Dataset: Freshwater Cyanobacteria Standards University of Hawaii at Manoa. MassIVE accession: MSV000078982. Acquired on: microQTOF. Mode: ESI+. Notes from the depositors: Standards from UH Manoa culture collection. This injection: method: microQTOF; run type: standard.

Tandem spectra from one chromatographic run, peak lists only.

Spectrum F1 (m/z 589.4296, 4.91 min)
| m/z | rel. int. |
|---|---|
| 221.194 | 2 |
| 226.180 | 2 |
| 248.241 | 2 |
| 261.132 | 2 |
| 342.756 | 2 |
| 343.134 | 3 |
| 511.120 | 21 |
| 533.103 | 2 |
| 587.551 | 18 |
| 589.428 | 100 |

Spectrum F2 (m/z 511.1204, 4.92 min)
| m/z | rel. int. |
|---|---|
| 266.891 | 9 |
| 309.106 | 5 |
| 344.978 | 7 |
| 367.180 | 5 |
| 371.168 | 10 |
| 426.346 | 5 |
| 428.376 | 7 |
| 430.992 | 5 |
| 494.271 | 5 |
| 511.122 | 100 |

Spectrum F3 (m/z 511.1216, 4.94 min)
| m/z | rel. int. |
|---|---|
| 263.000 | 12 |
| 268.999 | 32 |
| 286.817 | 12 |
| 346.899 | 13 |
| 371.163 | 37 |
| 372.175 | 15 |
| 462.131 | 13 |
| 473.090 | 18 |
| 490.537 | 16 |
| 511.120 | 100 |

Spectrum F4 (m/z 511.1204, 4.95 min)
| m/z | rel. int. |
|---|---|
| 184.899 | 12 |
| 266.899 | 22 |
| 268.999 | 20 |
| 371.153 | 25 |
| 372.175 | 11 |
| 429.234 | 11 |
| 443.307 | 11 |
| 467.306 | 14 |
| 509.264 | 11 |
| 511.119 | 100 |

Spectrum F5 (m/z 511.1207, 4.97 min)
| m/z | rel. int. |
|---|---|
| 212.159 | 14 |
| 266.891 | 11 |
| 268.999 | 38 |
| 297.241 | 12 |
| 301.167 | 11 |
| 371.166 | 33 |
| 387.799 | 11 |
| 507.311 | 12 |
| 508.454 | 12 |
| 511.119 | 100 |

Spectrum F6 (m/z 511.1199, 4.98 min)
| m/z | rel. int. |
|---|---|
| 184.888 | 12 |
| 187.002 | 7 |
| 266.887 | 7 |
| 269.002 | 12 |
| 351.150 | 10 |
| 371.199 | 17 |
| 427.308 | 12 |
| 508.459 | 7 |
| 509.120 | 10 |
| 511.118 | 100 |

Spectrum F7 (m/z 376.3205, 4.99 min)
| m/z | rel. int. |
|---|---|
| 84.071 | 3 |
| 257.120 | 5 |
| 317.164 | 11 |
| 374.250 | 6 |
| 374.731 | 5 |
| 376.320 | 100 |

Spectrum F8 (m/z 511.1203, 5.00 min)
| m/z | rel. int. |
|---|---|
| 223.209 | 27 |
| 266.891 | 22 |
| 269.000 | 82 |
| 347.231 | 26 |
| 399.345 | 17 |
| 448.219 | 18 |
| 467.326 | 25 |
| 467.808 | 21 |
| 508.289 | 31 |
| 511.116 | 100 |

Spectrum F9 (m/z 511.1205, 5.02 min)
| m/z | rel. int. |
|---|---|
| 266.891 | 21 |
| 269.006 | 15 |
| 275.171 | 15 |
| 412.198 | 13 |
| 430.053 | 18 |
| 467.822 | 16 |
| 469.077 | 14 |
| 508.114 | 19 |
| 508.574 | 13 |
| 511.121 | 100 |

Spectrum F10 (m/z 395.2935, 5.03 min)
| m/z | rel. int. |
|---|---|
| 230.205 | 8 |
| 313.244 | 7 |
| 392.344 | 7 |
| 393.209 | 6 |
| 393.330 | 6 |
| 395.296 | 100 |

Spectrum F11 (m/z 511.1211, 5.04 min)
| m/z | rel. int. |
|---|---|
| 171.074 | 16 |
| 266.901 | 33 |
| 267.892 | 13 |
| 268.998 | 14 |
| 283.276 | 16 |
| 324.845 | 20 |
| 339.119 | 15 |
| 371.167 | 41 |
| 509.350 | 16 |
| 511.122 | 100 |

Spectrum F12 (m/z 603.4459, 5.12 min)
| m/z | rel. int. |
|---|---|
| 261.287 | 1 |
| 321.271 | 1 |
| 374.299 | 1 |
| 518.367 | 1 |
| 538.337 | 1 |
| 562.373 | 4 |
| 562.865 | 4 |
| 563.391 | 1 |
| 601.460 | 2 |
| 603.446 | 100 |

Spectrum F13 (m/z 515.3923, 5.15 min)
| m/z | rel. int. |
|---|---|
| 193.154 | 1 |
| 283.276 | 1 |
| 290.195 | 1 |
| 467.849 | 1 |
| 475.324 | 1 |
| 479.238 | 1 |
| 511.116 | 1 |
| 512.659 | 1 |
| 513.121 | 2 |
| 515.392 | 100 |

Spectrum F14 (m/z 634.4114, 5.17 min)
| m/z | rel. int. |
|---|---|
| 363.193 | 2 |
| 379.198 | 1 |
| 396.217 | 6 |
| 397.223 | 2 |
| 406.205 | 1 |
| 407.205 | 1 |
| 616.384 | 2 |
| 631.428 | 1 |
| 632.413 | 3 |
| 634.412 | 100 |

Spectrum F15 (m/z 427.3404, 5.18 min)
| m/z | rel. int. |
|---|---|
| 261.112 | 3 |
| 341.235 | 2 |
| 347.231 | 2 |
| 385.181 | 24 |
| 386.202 | 5 |
| 387.172 | 2 |
| 424.483 | 2 |
| 425.288 | 2 |
| 425.439 | 2 |
| 427.339 | 100 |

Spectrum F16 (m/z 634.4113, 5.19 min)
| m/z | rel. int. |
|---|---|
| 350.243 | 1 |
| 363.189 | 1 |
| 396.218 | 3 |
| 397.214 | 2 |
| 406.197 | 2 |
| 407.202 | 1 |
| 424.204 | 1 |
| 618.395 | 1 |
| 632.397 | 3 |
| 634.412 | 100 |

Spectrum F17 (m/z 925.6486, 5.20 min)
| m/z | rel. int. |
|---|---|
| 261.132 | 4 |
| 326.122 | 5 |
| 380.963 | 3 |
| 464.216 | 4 |
| 537.938 | 4 |
| 634.400 | 4 |
| 827.103 | 4 |
| 842.001 | 6 |
| 868.603 | 4 |
| 925.646 | 100 |

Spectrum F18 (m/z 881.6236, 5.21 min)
| m/z | rel. int. |
|---|---|
| 341.129 | 4 |
| 593.162 | 4 |
| 634.418 | 11 |
| 635.416 | 5 |
| 716.424 | 3 |
| 738.411 | 3 |
| 755.433 | 3 |
| 877.682 | 3 |
| 879.474 | 4 |
| 881.627 | 100 |

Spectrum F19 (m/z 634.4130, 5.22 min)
| m/z | rel. int. |
|---|---|
| 363.196 | 2 |
| 364.201 | 1 |
| 379.199 | 1 |
| 396.220 | 9 |
| 397.217 | 3 |
| 406.209 | 2 |
| 424.208 | 1 |
| 616.411 | 1 |
| 632.385 | 1 |
| 634.413 | 100 |

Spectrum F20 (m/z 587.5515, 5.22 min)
| m/z | rel. int. |
|---|---|
| 280.270 | 1 |
| 282.290 | 1 |
| 334.255 | 1 |
| 379.112 | 1 |
| 488.915 | 1 |
| 507.309 | 1 |
| 566.745 | 2 |
| 566.896 | 2 |
| 567.382 | 2 |
| 587.551 | 100 |

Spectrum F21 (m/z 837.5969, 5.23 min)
| m/z | rel. int. |
|---|---|
| 266.901 | 2 |
| 278.200 | 5 |
| 312.155 | 5 |
| 511.121 | 2 |
| 634.418 | 3 |
| 636.416 | 2 |
| 695.355 | 2 |
| 697.525 | 2 |
| 835.584 | 3 |
| 837.598 | 100 |

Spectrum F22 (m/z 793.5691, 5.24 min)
| m/z | rel. int. |
|---|---|
| 283.233 | 1 |
| 339.178 | 1 |
| 453.226 | 1 |
| 454.258 | 1 |
| 511.107 | 1 |
| 611.403 | 1 |
| 634.401 | 3 |
| 759.064 | 1 |
| 791.466 | 1 |
| 793.570 | 100 |

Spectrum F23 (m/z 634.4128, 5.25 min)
| m/z | rel. int. |
|---|---|
| 363.192 | 1 |
| 378.204 | 1 |
| 396.215 | 5 |
| 397.215 | 1 |
| 406.200 | 3 |
| 407.208 | 1 |
| 424.212 | 1 |
| 616.392 | 1 |
| 632.403 | 1 |
| 634.412 | 100 |

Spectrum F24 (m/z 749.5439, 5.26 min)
| m/z | rel. int. |
|---|---|
| 149.078 | 1 |
| 209.115 | 1 |
| 363.659 | 1 |
| 399.345 | 1 |
| 456.217 | 1 |
| 504.084 | 1 |
| 511.118 | 1 |
| 634.411 | 1 |
| 646.668 | 1 |
| 749.544 | 100 |

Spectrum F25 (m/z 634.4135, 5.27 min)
| m/z | rel. int. |
|---|---|
| 363.201 | 1 |
| 379.189 | 1 |
| 396.216 | 4 |
| 397.222 | 1 |
| 406.205 | 2 |
| 408.183 | 1 |
| 616.403 | 1 |
| 632.393 | 1 |
| 632.902 | 1 |
| 634.412 | 100 |

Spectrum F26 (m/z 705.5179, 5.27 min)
| m/z | rel. int. |
|---|---|
| 398.352 | 1 |
| 439.203 | 1 |
| 495.267 | 1 |
| 499.486 | 1 |
| 551.326 | 2 |
| 607.389 | 1 |
| 626.708 | 1 |
| 663.459 | 2 |
| 703.393 | 1 |
| 705.517 | 100 |

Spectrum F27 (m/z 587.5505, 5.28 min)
| m/z | rel. int. |
|---|---|
| 301.908 | 2 |
| 345.310 | 2 |
| 352.250 | 2 |
| 353.268 | 2 |
| 543.913 | 3 |
| 556.352 | 3 |
| 558.323 | 2 |
| 584.400 | 4 |
| 585.468 | 2 |
| 587.551 | 100 |

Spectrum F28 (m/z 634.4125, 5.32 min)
| m/z | rel. int. |
|---|---|
| 363.196 | 1 |
| 396.217 | 9 |
| 397.226 | 2 |
| 406.201 | 2 |
| 424.209 | 1 |
| 616.415 | 1 |
| 617.397 | 1 |
| 631.496 | 1 |
| 632.399 | 4 |
| 634.412 | 100 |

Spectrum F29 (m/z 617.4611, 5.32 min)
| m/z | rel. int. |
|---|---|
| 236.113 | 3 |
| 274.199 | 3 |
| 292.262 | 2 |
| 358.213 | 2 |
| 477.969 | 3 |
| 497.284 | 4 |
| 615.191 | 3 |
| 615.414 | 2 |
| 615.585 | 4 |
| 617.461 | 100 |

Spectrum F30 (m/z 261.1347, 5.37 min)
| m/z | rel. int. |
|---|---|
| 260.340 | 6 |
| 260.910 | 9 |
| 261.130 | 100 |

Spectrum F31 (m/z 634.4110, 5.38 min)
| m/z | rel. int. |
|---|---|
| 363.198 | 1 |
| 379.195 | 2 |
| 396.223 | 5 |
| 397.220 | 1 |
| 406.202 | 3 |
| 408.188 | 1 |
| 616.401 | 3 |
| 617.403 | 1 |
| 632.412 | 3 |
| 634.411 | 100 |

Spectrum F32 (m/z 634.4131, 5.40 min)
| m/z | rel. int. |
|---|---|
| 363.199 | 1 |
| 379.200 | 1 |
| 396.218 | 6 |
| 397.227 | 1 |
| 406.203 | 4 |
| 538.796 | 1 |
| 561.990 | 1 |
| 616.396 | 2 |
| 632.400 | 4 |
| 634.411 | 100 |

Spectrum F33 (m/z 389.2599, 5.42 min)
| m/z | rel. int. |
|---|---|
| 169.079 | 20 |
| 197.071 | 22 |
| 253.141 | 100 |
| 262.143 | 23 |
| 265.134 | 22 |
| 289.164 | 21 |
| 291.156 | 23 |
| 293.177 | 21 |
| 297.132 | 24 |
| 387.248 | 92 |

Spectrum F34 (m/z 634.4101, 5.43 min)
| m/z | rel. int. |
|---|---|
| 245.141 | 2 |
| 286.073 | 2 |
| 363.190 | 2 |
| 396.214 | 5 |
| 406.197 | 5 |
| 489.380 | 2 |
| 616.390 | 4 |
| 631.434 | 3 |
| 632.409 | 4 |
| 634.411 | 100 |

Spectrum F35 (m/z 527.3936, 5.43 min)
| m/z | rel. int. |
|---|---|
| 228.198 | 1 |
| 299.201 | 1 |
| 340.023 | 2 |
| 454.285 | 1 |
| 479.126 | 2 |
| 508.559 | 3 |
| 524.349 | 1 |
| 524.845 | 1 |
| 525.305 | 1 |
| 527.393 | 100 |

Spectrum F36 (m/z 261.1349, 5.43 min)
| m/z | rel. int. |
|---|---|
| 203.185 | 10 |
| 261.134 | 100 |

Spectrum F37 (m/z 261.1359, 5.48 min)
| m/z | rel. int. |
|---|---|
| 185.159 | 6 |
| 261.133 | 100 |

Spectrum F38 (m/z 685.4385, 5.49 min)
| m/z | rel. int. |
|---|---|
| 372.328 | 3 |
| 421.137 | 3 |
| 457.347 | 3 |
| 496.243 | 3 |
| 573.716 | 3 |
| 598.468 | 3 |
| 661.471 | 4 |
| 683.542 | 20 |
| 683.922 | 3 |
| 685.440 | 100 |

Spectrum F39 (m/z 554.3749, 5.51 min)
| m/z | rel. int. |
|---|---|
| 297.318 | 8 |
| 346.911 | 9 |
| 360.836 | 10 |
| 419.851 | 11 |
| 435.862 | 8 |
| 476.853 | 7 |
| 478.870 | 16 |
| 509.393 | 6 |
| 552.391 | 11 |
| 554.374 | 100 |

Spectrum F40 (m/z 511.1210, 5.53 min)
| m/z | rel. int. |
|---|---|
| 283.276 | 15 |
| 413.266 | 18 |
| 448.219 | 14 |
| 451.017 | 16 |
| 458.561 | 16 |
| 468.332 | 17 |
| 507.338 | 17 |
| 508.516 | 14 |
| 509.299 | 14 |
| 511.121 | 100 |

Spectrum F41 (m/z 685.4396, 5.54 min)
| m/z | rel. int. |
|---|---|
| 204.186 | 4 |
| 227.054 | 4 |
| 287.141 | 5 |
| 548.262 | 5 |
| 609.387 | 4 |
| 628.512 | 5 |
| 638.379 | 4 |
| 681.548 | 6 |
| 683.537 | 13 |
| 685.438 | 100 |

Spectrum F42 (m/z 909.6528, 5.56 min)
| m/z | rel. int. |
|---|---|
| 286.008 | 1 |
| 355.067 | 2 |
| 429.083 | 2 |
| 489.070 | 2 |
| 512.131 | 2 |
| 537.414 | 2 |
| 574.388 | 1 |
| 722.322 | 1 |
| 906.616 | 2 |
| 909.652 | 100 |

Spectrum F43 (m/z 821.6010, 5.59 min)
| m/z | rel. int. |
|---|---|
| 290.108 | 4 |
| 338.075 | 4 |
| 406.240 | 4 |
| 437.857 | 5 |
| 440.305 | 5 |
| 511.107 | 4 |
| 692.249 | 4 |
| 818.610 | 4 |
| 819.605 | 4 |
| 821.598 | 100 |

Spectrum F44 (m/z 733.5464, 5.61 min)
| m/z | rel. int. |
|---|---|
| 211.111 | 2 |
| 282.204 | 2 |
| 616.552 | 2 |
| 664.080 | 2 |
| 667.567 | 2 |
| 681.590 | 3 |
| 730.464 | 3 |
| 731.517 | 3 |
| 731.741 | 2 |
| 733.544 | 100 |

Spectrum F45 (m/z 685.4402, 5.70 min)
| m/z | rel. int. |
|---|---|
| 685.440 | 100 |

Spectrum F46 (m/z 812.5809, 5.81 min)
| m/z | rel. int. |
|---|---|
| 135.113 | 4 |
| 148.115 | 5 |
| 150.134 | 100 |
| 151.133 | 12 |
| 438.782 | 5 |
| 580.546 | 4 |
| 786.547 | 5 |

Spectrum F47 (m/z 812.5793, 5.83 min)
| m/z | rel. int. |
|---|---|
| 145.051 | 4 |
| 150.133 | 100 |
| 151.135 | 8 |
| 234.227 | 4 |
| 511.121 | 5 |
| 808.564 | 5 |

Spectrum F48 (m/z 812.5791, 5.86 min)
| m/z | rel. int. |
|---|---|
| 150.132 | 100 |
| 151.140 | 13 |
| 351.246 | 4 |
| 471.801 | 5 |
| 710.600 | 4 |
| 811.075 | 4 |

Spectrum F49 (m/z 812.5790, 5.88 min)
| m/z | rel. int. |
|---|---|
| 150.133 | 100 |
| 151.136 | 12 |
| 244.184 | 5 |
| 320.243 | 5 |
| 323.159 | 5 |
| 337.231 | 6 |
| 449.353 | 6 |
| 530.042 | 8 |
| 809.416 | 5 |
| 810.483 | 7 |

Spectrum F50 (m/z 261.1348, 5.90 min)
| m/z | rel. int. |
|---|---|
| 260.160 | 9 |
| 260.947 | 5 |
| 261.135 | 100 |

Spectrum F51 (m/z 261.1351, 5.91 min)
| m/z | rel. int. |
|---|---|
| 211.130 | 20 |
| 242.076 | 12 |
| 245.121 | 4 |
| 259.117 | 14 |
| 261.133 | 100 |

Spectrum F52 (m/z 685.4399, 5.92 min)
| m/z | rel. int. |
|---|---|
| 201.019 | 1 |
| 348.896 | 2 |
| 459.326 | 1 |
| 602.420 | 1 |
| 641.943 | 1 |
| 665.461 | 2 |
| 681.556 | 2 |
| 682.561 | 2 |
| 683.545 | 3 |
| 685.438 | 100 |

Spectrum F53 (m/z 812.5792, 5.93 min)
| m/z | rel. int. |
|---|---|
| 150.132 | 100 |
| 151.137 | 18 |
| 272.207 | 6 |
| 308.680 | 6 |
| 332.658 | 7 |
| 450.462 | 8 |
| 536.003 | 7 |
| 559.383 | 6 |
| 727.815 | 6 |
| 809.075 | 8 |

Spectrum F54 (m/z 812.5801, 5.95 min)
| m/z | rel. int. |
|---|---|
| 150.135 | 100 |
| 151.138 | 6 |
| 272.018 | 4 |
| 279.182 | 5 |
| 313.368 | 5 |
| 485.805 | 5 |
| 603.469 | 5 |
| 634.423 | 5 |
| 808.564 | 5 |
| 809.615 | 5 |

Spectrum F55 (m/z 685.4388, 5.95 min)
| m/z | rel. int. |
|---|---|
| 409.278 | 1 |
| 439.204 | 2 |
| 547.054 | 2 |
| 593.519 | 2 |
| 660.733 | 1 |
| 665.987 | 2 |
| 681.607 | 2 |
| 682.563 | 3 |
| 683.445 | 3 |
| 685.441 | 100 |

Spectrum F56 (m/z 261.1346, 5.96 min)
| m/z | rel. int. |
|---|---|
| 129.081 | 100 |

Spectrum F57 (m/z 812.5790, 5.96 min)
| m/z | rel. int. |
|---|---|
| 150.134 | 100 |
| 151.136 | 8 |
| 335.163 | 4 |
| 351.243 | 4 |
| 562.307 | 4 |
| 577.249 | 6 |
| 638.975 | 6 |
| 808.618 | 5 |
| 809.208 | 5 |
| 809.552 | 9 |

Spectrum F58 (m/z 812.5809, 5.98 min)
| m/z | rel. int. |
|---|---|
| 134.096 | 8 |
| 150.134 | 100 |
| 151.134 | 20 |
| 152.003 | 7 |
| 295.190 | 6 |
| 329.226 | 5 |
| 511.121 | 5 |
| 589.458 | 8 |
| 809.641 | 10 |
| 810.822 | 9 |

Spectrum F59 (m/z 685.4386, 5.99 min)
| m/z | rel. int. |
|---|---|
| 365.058 | 1 |
| 511.114 | 2 |
| 565.228 | 2 |
| 571.383 | 2 |
| 618.849 | 2 |
| 648.420 | 1 |
| 656.022 | 2 |
| 682.575 | 2 |
| 683.434 | 2 |
| 685.439 | 100 |

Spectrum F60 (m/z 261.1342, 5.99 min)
| m/z | rel. int. |
|---|---|
| 131.942 | 4 |
| 259.150 | 14 |
| 259.240 | 10 |
| 261.135 | 100 |

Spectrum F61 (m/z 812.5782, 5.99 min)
| m/z | rel. int. |
|---|---|
| 134.104 | 5 |
| 150.133 | 100 |
| 151.130 | 8 |
| 333.217 | 6 |
| 452.277 | 6 |
| 536.549 | 5 |
| 619.404 | 5 |
| 698.165 | 7 |
| 809.589 | 5 |
| 810.641 | 6 |

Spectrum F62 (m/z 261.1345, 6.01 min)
| m/z | rel. int. |
|---|---|
| 245.151 | 9 |
| 259.158 | 5 |
| 261.134 | 100 |

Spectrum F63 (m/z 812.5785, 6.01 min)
| m/z | rel. int. |
|---|---|
| 150.134 | 100 |
| 151.136 | 15 |
| 233.067 | 5 |
| 419.843 | 6 |
| 425.241 | 9 |
| 442.086 | 5 |
| 591.487 | 6 |
| 723.453 | 6 |
| 748.615 | 9 |
| 809.621 | 9 |

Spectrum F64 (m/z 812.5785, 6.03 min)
| m/z | rel. int. |
|---|---|
| 149.873 | 9 |
| 150.134 | 100 |
| 151.138 | 26 |
| 189.047 | 8 |
| 344.753 | 8 |
| 512.116 | 8 |
| 659.439 | 8 |
| 809.053 | 10 |
| 810.578 | 13 |
| 810.722 | 9 |

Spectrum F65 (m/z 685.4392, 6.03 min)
| m/z | rel. int. |
|---|---|
| 293.167 | 3 |
| 366.033 | 1 |
| 481.809 | 2 |
| 584.177 | 2 |
| 631.744 | 2 |
| 647.641 | 1 |
| 665.461 | 2 |
| 683.480 | 2 |
| 683.722 | 2 |
| 685.438 | 100 |

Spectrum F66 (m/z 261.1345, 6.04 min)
| m/z | rel. int. |
|---|---|
| 160.109 | 100 |
| 247.131 | 95 |
| 258.789 | 45 |

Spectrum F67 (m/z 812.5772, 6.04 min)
| m/z | rel. int. |
|---|---|
| 135.109 | 16 |
| 150.133 | 100 |
| 151.135 | 19 |
| 435.131 | 13 |
| 447.086 | 18 |
| 511.150 | 16 |
| 589.495 | 22 |
| 634.391 | 23 |
| 808.745 | 13 |
| 809.585 | 15 |

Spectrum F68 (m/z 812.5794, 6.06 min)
| m/z | rel. int. |
|---|---|
| 150.135 | 100 |
| 151.135 | 25 |
| 206.103 | 8 |
| 226.219 | 6 |
| 296.099 | 6 |
| 511.121 | 7 |
| 534.101 | 7 |
| 557.435 | 7 |
| 809.558 | 8 |
| 810.638 | 7 |

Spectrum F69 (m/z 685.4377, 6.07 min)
| m/z | rel. int. |
|---|---|
| 291.238 | 2 |
| 312.285 | 2 |
| 359.283 | 2 |
| 420.000 | 1 |
| 456.203 | 2 |
| 505.115 | 1 |
| 513.112 | 1 |
| 513.473 | 2 |
| 682.106 | 2 |
| 685.439 | 100 |

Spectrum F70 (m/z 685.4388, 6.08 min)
| m/z | rel. int. |
|---|---|
| 260.186 | 1 |
| 384.280 | 2 |
| 437.221 | 1 |
| 440.212 | 1 |
| 537.494 | 1 |
| 621.071 | 1 |
| 631.472 | 1 |
| 669.479 | 1 |
| 683.557 | 2 |
| 685.439 | 100 |

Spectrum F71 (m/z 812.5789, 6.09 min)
| m/z | rel. int. |
|---|---|
| 135.109 | 8 |
| 150.133 | 100 |
| 151.140 | 13 |
| 184.933 | 10 |
| 321.134 | 8 |
| 324.179 | 8 |
| 417.860 | 8 |
| 751.356 | 10 |
| 809.633 | 9 |
| 810.541 | 9 |

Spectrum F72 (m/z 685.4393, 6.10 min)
| m/z | rel. int. |
|---|---|
| 411.086 | 1 |
| 445.295 | 2 |
| 477.286 | 1 |
| 511.128 | 1 |
| 581.683 | 2 |
| 623.122 | 2 |
| 648.874 | 1 |
| 672.269 | 2 |
| 683.539 | 3 |
| 685.439 | 100 |

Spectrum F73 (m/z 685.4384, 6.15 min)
| m/z | rel. int. |
|---|---|
| 281.043 | 5 |
| 342.014 | 7 |
| 355.063 | 5 |
| 357.067 | 5 |
| 359.027 | 6 |
| 429.093 | 13 |
| 430.094 | 6 |
| 431.083 | 5 |
| 647.368 | 5 |
| 685.439 | 100 |

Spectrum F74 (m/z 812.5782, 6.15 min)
| m/z | rel. int. |
|---|---|
| 150.133 | 100 |
| 151.140 | 16 |
| 235.135 | 9 |
| 242.086 | 10 |
| 339.072 | 9 |
| 511.128 | 9 |
| 516.352 | 11 |
| 517.612 | 11 |
| 768.383 | 11 |
| 810.658 | 10 |

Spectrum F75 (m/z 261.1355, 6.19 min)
| m/z | rel. int. |
|---|---|
| 217.165 | 6 |
| 245.111 | 4 |
| 259.148 | 9 |
| 261.137 | 100 |

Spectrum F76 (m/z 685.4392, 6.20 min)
| m/z | rel. int. |
|---|---|
| 221.088 | 8 |
| 225.043 | 13 |
| 285.011 | 8 |
| 299.065 | 10 |
| 341.018 | 18 |
| 355.069 | 9 |
| 359.029 | 10 |
| 429.092 | 29 |
| 431.084 | 21 |
| 685.439 | 100 |

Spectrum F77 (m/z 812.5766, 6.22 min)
| m/z | rel. int. |
|---|---|
| 135.109 | 10 |
| 150.134 | 100 |
| 151.139 | 51 |
| 307.181 | 12 |
| 381.224 | 11 |
| 529.441 | 10 |
| 531.335 | 12 |
| 589.477 | 16 |
| 612.270 | 10 |
| 809.532 | 11 |

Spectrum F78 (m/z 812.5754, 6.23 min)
| m/z | rel. int. |
|---|---|
| 135.109 | 19 |
| 150.037 | 9 |
| 150.133 | 100 |
| 151.127 | 16 |
| 153.903 | 7 |
| 511.122 | 6 |
| 513.126 | 6 |
| 533.055 | 8 |
| 609.056 | 7 |
| 810.660 | 7 |

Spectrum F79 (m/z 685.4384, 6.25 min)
| m/z | rel. int. |
|---|---|
| 239.091 | 3 |
| 281.060 | 3 |
| 341.013 | 3 |
| 355.070 | 5 |
| 357.057 | 3 |
| 359.024 | 3 |
| 429.083 | 8 |
| 513.242 | 3 |
| 664.655 | 3 |
| 685.437 | 100 |

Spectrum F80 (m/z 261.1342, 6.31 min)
| m/z | rel. int. |
|---|---|
| 198.892 | 14 |
| 261.136 | 100 |

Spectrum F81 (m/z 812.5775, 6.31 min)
| m/z | rel. int. |
|---|---|
| 150.134 | 100 |
| 151.141 | 21 |
| 326.318 | 11 |
| 511.136 | 11 |
| 523.984 | 10 |
| 758.010 | 8 |
| 771.460 | 8 |
| 808.890 | 7 |
| 810.704 | 7 |
| 811.067 | 8 |

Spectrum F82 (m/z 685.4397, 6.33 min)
| m/z | rel. int. |
|---|---|
| 151.140 | 3 |
| 286.019 | 2 |
| 311.295 | 2 |
| 328.070 | 4 |
| 359.036 | 2 |
| 359.356 | 3 |
| 431.111 | 2 |
| 584.392 | 3 |
| 683.518 | 4 |
| 685.438 | 100 |

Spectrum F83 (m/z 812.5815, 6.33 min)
| m/z | rel. int. |
|---|---|
| 134.104 | 5 |
| 150.131 | 100 |
| 151.137 | 30 |
| 511.117 | 15 |
| 579.272 | 5 |
| 589.520 | 5 |
| 633.380 | 5 |
| 685.456 | 5 |
| 810.450 | 5 |
| 810.631 | 5 |

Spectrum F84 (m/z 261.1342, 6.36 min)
| m/z | rel. int. |
|---|---|
| 247.101 | 13 |
| 261.135 | 100 |

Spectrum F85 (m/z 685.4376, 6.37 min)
| m/z | rel. int. |
|---|---|
| 343.027 | 3 |
| 360.045 | 4 |
| 369.358 | 3 |
| 431.084 | 3 |
| 436.475 | 3 |
| 617.866 | 4 |
| 659.816 | 3 |
| 681.806 | 3 |
| 682.503 | 4 |
| 685.440 | 100 |

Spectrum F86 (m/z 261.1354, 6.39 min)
| m/z | rel. int. |
|---|---|
| 62.034 | 17 |
| 245.121 | 24 |
| 259.138 | 18 |
| 261.137 | 100 |

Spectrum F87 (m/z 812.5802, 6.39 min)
| m/z | rel. int. |
|---|---|
| 150.135 | 100 |
| 151.137 | 21 |
| 249.124 | 12 |
| 449.056 | 10 |
| 494.101 | 8 |
| 511.121 | 9 |
| 515.989 | 7 |
| 809.683 | 9 |
| 809.924 | 8 |
| 810.679 | 12 |

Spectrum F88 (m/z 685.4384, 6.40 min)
| m/z | rel. int. |
|---|---|
| 261.129 | 1 |
| 391.133 | 2 |
| 415.037 | 2 |
| 478.875 | 2 |
| 506.305 | 1 |
| 511.123 | 2 |
| 665.477 | 2 |
| 682.456 | 2 |
| 683.447 | 2 |
| 685.437 | 100 |

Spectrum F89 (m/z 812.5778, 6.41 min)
| m/z | rel. int. |
|---|---|
| 135.109 | 9 |
| 150.131 | 100 |
| 151.134 | 24 |
| 226.228 | 7 |
| 313.289 | 7 |
| 323.170 | 7 |
| 701.183 | 8 |
| 808.926 | 8 |
| 810.668 | 8 |
| 811.067 | 9 |

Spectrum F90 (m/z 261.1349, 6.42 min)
| m/z | rel. int. |
|---|---|
| 232.153 | 10 |
| 259.141 | 13 |
| 261.138 | 100 |

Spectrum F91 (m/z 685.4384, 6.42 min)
| m/z | rel. int. |
|---|---|
| 346.994 | 2 |
| 355.091 | 2 |
| 357.105 | 2 |
| 374.237 | 2 |
| 400.977 | 2 |
| 539.047 | 1 |
| 558.052 | 2 |
| 681.806 | 2 |
| 683.428 | 4 |
| 685.437 | 100 |

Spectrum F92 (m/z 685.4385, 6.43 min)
| m/z | rel. int. |
|---|---|
| 233.126 | 2 |
| 302.318 | 2 |
| 355.067 | 2 |
| 377.785 | 2 |
| 444.246 | 2 |
| 493.322 | 2 |
| 599.373 | 3 |
| 681.989 | 2 |
| 683.423 | 4 |
| 685.439 | 100 |

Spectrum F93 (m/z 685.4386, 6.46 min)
| m/z | rel. int. |
|---|---|
| 284.995 | 2 |
| 363.112 | 2 |
| 372.156 | 2 |
| 383.137 | 2 |
| 385.368 | 2 |
| 492.035 | 2 |
| 588.947 | 3 |
| 682.539 | 2 |
| 683.450 | 2 |
| 685.438 | 100 |

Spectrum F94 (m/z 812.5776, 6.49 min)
| m/z | rel. int. |
|---|---|
| 150.133 | 100 |
| 151.135 | 16 |
| 584.254 | 5 |
| 589.494 | 9 |
| 634.405 | 4 |
| 809.447 | 5 |

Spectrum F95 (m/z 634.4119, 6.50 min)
| m/z | rel. int. |
|---|---|
| 363.188 | 1 |
| 379.197 | 1 |
| 396.218 | 7 |
| 397.219 | 1 |
| 406.198 | 3 |
| 590.681 | 1 |
| 616.400 | 2 |
| 617.399 | 1 |
| 632.396 | 2 |
| 634.411 | 100 |

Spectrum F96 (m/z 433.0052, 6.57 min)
| m/z | rel. int. |
|---|---|
| 186.998 | 11 |
| 261.215 | 8 |
| 266.881 | 5 |
| 269.001 | 100 |
| 270.003 | 23 |
| 270.989 | 6 |
| 333.368 | 5 |
| 349.194 | 9 |
| 430.291 | 5 |

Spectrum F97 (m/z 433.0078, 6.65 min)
| m/z | rel. int. |
|---|---|
| 187.005 | 15 |
| 188.006 | 7 |
| 269.002 | 100 |
| 270.013 | 11 |
| 348.123 | 6 |
| 421.071 | 4 |

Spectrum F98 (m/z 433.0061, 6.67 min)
| m/z | rel. int. |
|---|---|
| 255.895 | 24 |
| 262.990 | 27 |
| 266.896 | 16 |
| 266.985 | 11 |
| 268.811 | 9 |
| 269.000 | 100 |
| 311.317 | 16 |
| 382.919 | 9 |
| 416.883 | 15 |
| 431.257 | 12 |

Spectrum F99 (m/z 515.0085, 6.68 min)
| m/z | rel. int. |
|---|---|
| 187.005 | 10 |
| 262.987 | 12 |
| 268.069 | 5 |
| 269.003 | 100 |
| 270.004 | 12 |
| 512.117 | 6 |

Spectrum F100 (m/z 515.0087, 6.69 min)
| m/z | rel. int. |
|---|---|
| 262.986 | 29 |
| 266.981 | 20 |
| 269.002 | 100 |
| 292.993 | 12 |
| 344.986 | 13 |
| 435.330 | 12 |
| 451.139 | 11 |
| 457.838 | 15 |
| 511.142 | 12 |
| 512.141 | 20 |

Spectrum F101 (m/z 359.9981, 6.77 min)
| m/z | rel. int. |
|---|---|
| 214.888 | 30 |
| 221.878 | 27 |
| 247.953 | 28 |
| 250.899 | 29 |
| 256.966 | 100 |
| 272.839 | 30 |
| 274.973 | 80 |
| 292.982 | 38 |
| 313.187 | 34 |
| 319.935 | 27 |

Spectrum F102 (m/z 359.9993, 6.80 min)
| m/z | rel. int. |
|---|---|
| 209.983 | 66 |
| 232.973 | 54 |
| 238.933 | 52 |
| 250.896 | 100 |
| 256.967 | 96 |
| 268.999 | 54 |
| 274.971 | 59 |
| 276.922 | 61 |
| 292.982 | 77 |
| 315.867 | 68 |

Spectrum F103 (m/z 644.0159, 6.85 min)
| m/z | rel. int. |
|---|---|
| 404.803 | 24 |
| 486.901 | 19 |
| 502.811 | 16 |
| 503.340 | 16 |
| 511.136 | 19 |
| 517.337 | 16 |
| 527.088 | 19 |
| 544.805 | 17 |
| 574.969 | 17 |
| 644.008 | 100 |
